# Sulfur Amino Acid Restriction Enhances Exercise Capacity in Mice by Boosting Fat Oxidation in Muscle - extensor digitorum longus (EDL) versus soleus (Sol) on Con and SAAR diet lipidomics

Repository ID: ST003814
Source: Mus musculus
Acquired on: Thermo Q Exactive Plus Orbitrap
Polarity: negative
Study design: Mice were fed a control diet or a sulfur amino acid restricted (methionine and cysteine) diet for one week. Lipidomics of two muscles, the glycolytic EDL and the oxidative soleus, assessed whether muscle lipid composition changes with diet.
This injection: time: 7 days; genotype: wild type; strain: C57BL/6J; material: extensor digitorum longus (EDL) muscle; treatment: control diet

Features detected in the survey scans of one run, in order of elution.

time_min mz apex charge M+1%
12.49 795.519 6.4e5 1 59
12.49 816.519 5.3e5 1 48
12.49 930.586 4.9e5 1 51
12.49 605.377 3.8e5 1 39
12.49 449.255 2.9e5 1 24
12.49 871.535 1.7e5 1 86
12.49 337.236 1.6e5 - -
12.49 499.380 1.3e5 - -
12.49 521.375 1.3e5 - -
12.49 732.462 1.3e5 - -
12.51 417.301 4.7e5 1 28
12.51 655.422 4.5e5 1 43
12.51 709.433 2.6e5 1 43
12.51 371.296 1.2e5 - -
12.51 961.606 1.2e5 1 73
12.54 830.534 6.6e5 1 50
12.54 940.548 4.1e5 1 58
12.54 806.536 3.9e5 1 61
12.54 997.582 2.8e5 1 58
12.56 430.333 1.6e5 - -
12.56 634.446 1.3e5 - -
12.58 844.533 6.6e5 1 44
12.58 365.343 6.5e5 1 27
12.58 738.486 3.9e5 1 45
12.58 721.648 3.9e5 1 58
12.58 724.622 3.4e5 1 41
12.58 575.236 2.8e5 1 42
12.58 697.604 2.5e5 - -
12.58 364.322 1.4e5 - -
12.58 549.379 1.3e5 - -
12.61 551.505 4.6e5 1 38
12.61 414.302 2.0e5 - -
12.61 800.523 1.7e5 - -
12.61 688.492 1.7e5 1 49
12.61 926.536 1.5e5 1 44
12.61 932.597 1.2e5 - -
12.63 434.309 9.9e5 1 26
12.63 846.530 9.9e5 1 49
12.63 379.283 5.3e5 1 22
12.63 411.348 3.8e5 1 30
12.63 635.563 2.7e5 1 54
12.63 794.499 1.8e5 - -
12.63 397.312 1.7e5 - -
12.63 684.462 1.6e5 - -
12.63 591.536 1.3e5 1 49
12.63 997.892 1.3e5 - -
12.63 312.291 1.3e5 - -
12.63 381.338 1.2e5 - -
12.65 734.311 9.9e5 1 30
12.65 975.621 8.3e5 1 66
12.65 978.595 6.7e5 1 67
12.65 750.306 4.5e5 1 27
12.65 375.291 2.4e5 - -
12.65 537.416 2.1e5 1 42
12.65 335.296 2.1e5 - -
12.65 780.593 1.8e5 1 40
12.65 675.268 1.5e5 - -
12.65 737.286 1.5e5 - -
12.65 584.490 1.3e5 - -
12.68 717.572 1.0e6 - -
12.68 521.494 1.0e6 1 34
12.68 397.332 9.2e5 1 32
12.68 665.573 3.0e5 1 45
12.68 842.581 1.9e5 - -
12.68 821.606 1.8e5 1 81
12.68 966.563 1.7e5 - -
12.68 897.550 1.6e5 1 50
12.68 658.278 1.6e5 - -
12.68 433.311 1.5e5 - -
12.68 527.359 1.4e5 - -
12.68 710.267 1.3e5 - -
12.68 633.474 1.2e5 - -
12.70 888.577 2.9e5 1 54
12.70 437.400 2.3e5 1 36
12.70 251.166 1.5e5 - -
12.70 639.448 1.4e5 - -
12.70 463.380 1.4e5 - -
12.70 670.563 1.3e5 - -
12.72 504.349 7.9e5 1 36
12.72 774.506 5.1e5 1 62
12.72 607.567 3.8e5 1 44
12.72 760.518 2.0e5 1 39
12.72 375.327 1.6e5 - -
12.72 753.534 1.5e5 - -
12.72 908.545 1.5e5 - -
12.72 896.541 1.4e5 - -
12.75 829.522 7.9e5 - -
12.75 732.590 2.2e5 1 52
12.75 782.476 2.1e5 1 48
12.75 805.478 1.9e5 - -
12.75 612.413 1.5e5 - -
12.75 437.328 1.3e5 - -
12.77 549.416 5.6e5 1 37
12.77 418.297 2.3e5 - -
12.77 705.571 1.4e5 - -
12.79 353.343 9.5e5 1 27
12.79 637.578 4.2e5 1 37
12.79 425.400 1.8e5 - -
12.79 377.086 1.4e5 - -
12.79 467.303 1.4e5 - -
12.82 644.242 4.5e5 1 21
12.82 850.539 3.4e5 1 55
12.82 254.249 3.2e5 - -
12.82 660.461 2.7e5 1 43
12.82 801.551 2.0e5 - -
12.82 966.764 1.6e5 - -
12.82 249.150 1.3e5 - -
12.82 257.240 1.2e5 - -
12.84 839.619 1.0e6 1 58
12.84 967.554 6.5e5 1 58
12.84 323.296 5.3e5 1 25
12.84 991.552 4.5e5 1 51
12.84 732.295 3.8e5 1 34
12.84 425.364 2.2e5 - -
12.84 790.631 1.8e5 - -
12.84 439.416 1.7e5 - -
12.84 595.495 1.7e5 - -
12.86 804.518 9.8e5 1 54
12.86 471.442 3.0e5 1 30
12.86 241.218 2.7e5 - -
12.86 814.601 2.0e5 - -
12.89 918.547 1.0e6 1 65
12.89 758.477 7.4e5 1 49
12.89 812.502 6.6e5 1 46
12.89 765.610 5.0e5 - -
12.89 379.358 4.8e5 1 34
12.89 634.296 2.2e5 - -
12.89 884.710 1.8e5 - -
12.89 501.395 1.5e5 - -
12.89 523.473 1.3e5 - -
12.91 870.548 6.3e5 1 48
12.91 605.551 3.7e5 - -
12.91 924.551 3.0e5 1 62
12.91 837.322 2.5e5 - -
12.91 714.508 2.2e5 - -
12.91 831.559 1.4e5 - -
12.91 503.063 1.3e5 - -
12.91 753.577 1.3e5 - -
12.93 710.478 1.6e5 - -
12.93 486.359 1.5e5 - -
12.93 664.293 1.3e5 - -
12.93 647.598 1.3e5 - -
12.93 787.839 1.2e5 - -
12.96 894.547 4.0e5 1 39
12.96 565.520 3.1e5 1 48
12.96 282.252 2.7e5 - -
12.96 617.552 2.0e5 1 39
12.96 649.579 1.3e5 - -
12.96 789.255 1.2e5 - -
12.96 955.845 1.2e5 - -
12.98 550.334 5.8e5 1 39
12.98 652.288 3.7e5 - -
12.98 764.500 3.4e5 1 49
12.98 658.277 2.4e5 1 37
12.98 841.626 2.3e5 - -
12.98 753.451 1.7e5 - -
12.98 435.327 1.5e5 - -
12.98 791.638 1.5e5 - -
12.98 519.348 1.5e5 - -
12.98 752.580 1.3e5 - -
12.98 766.616 1.3e5 - -
12.98 857.593 1.2e5 - -
13.00 627.500 9.9e5 1 36
13.00 856.511 8.8e5 1 52
13.00 861.593 6.4e5 - -
13.00 779.295 4.2e5 1 29
13.00 778.595 2.5e5 - -
13.00 474.286 1.7e5 - -
13.03 874.559 5.1e5 1 54
13.03 651.594 2.1e5 1 54
13.03 611.412 2.1e5 1 45
13.03 608.570 1.4e5 - -
13.03 808.574 1.4e5 - -
13.03 751.645 1.3e5 - -
13.05 535.509 5.8e5 1 41
13.05 623.562 3.2e5 1 48
13.05 328.286 2.3e5 - -
13.05 737.285 2.1e5 - -
13.05 830.533 2.1e5 1 43
13.05 720.294 1.6e5 - -
13.05 473.385 1.2e5 - -
13.07 430.333 8.9e5 1 38
13.07 537.380 6.6e5 1 41
13.07 844.550 5.3e5 1 56
13.07 710.266 1.8e5 - -
13.07 725.428 1.8e5 - -
13.07 671.416 1.3e5 - -
13.07 381.337 1.2e5 - -
13.10 625.427 1.3e6 1 45
13.10 461.364 9.0e5 1 35
13.10 521.385 8.4e5 1 38
13.10 745.609 7.4e5 - -
13.10 510.395 6.1e5 1 34
13.10 685.396 4.1e5 1 47
13.10 739.407 3.6e5 1 34
13.10 902.554 3.5e5 1 57
13.10 751.577 2.8e5 - -
13.10 347.154 2.1e5 - -
13.10 663.593 2.1e5 1 55
13.10 282.280 2.0e5 - -
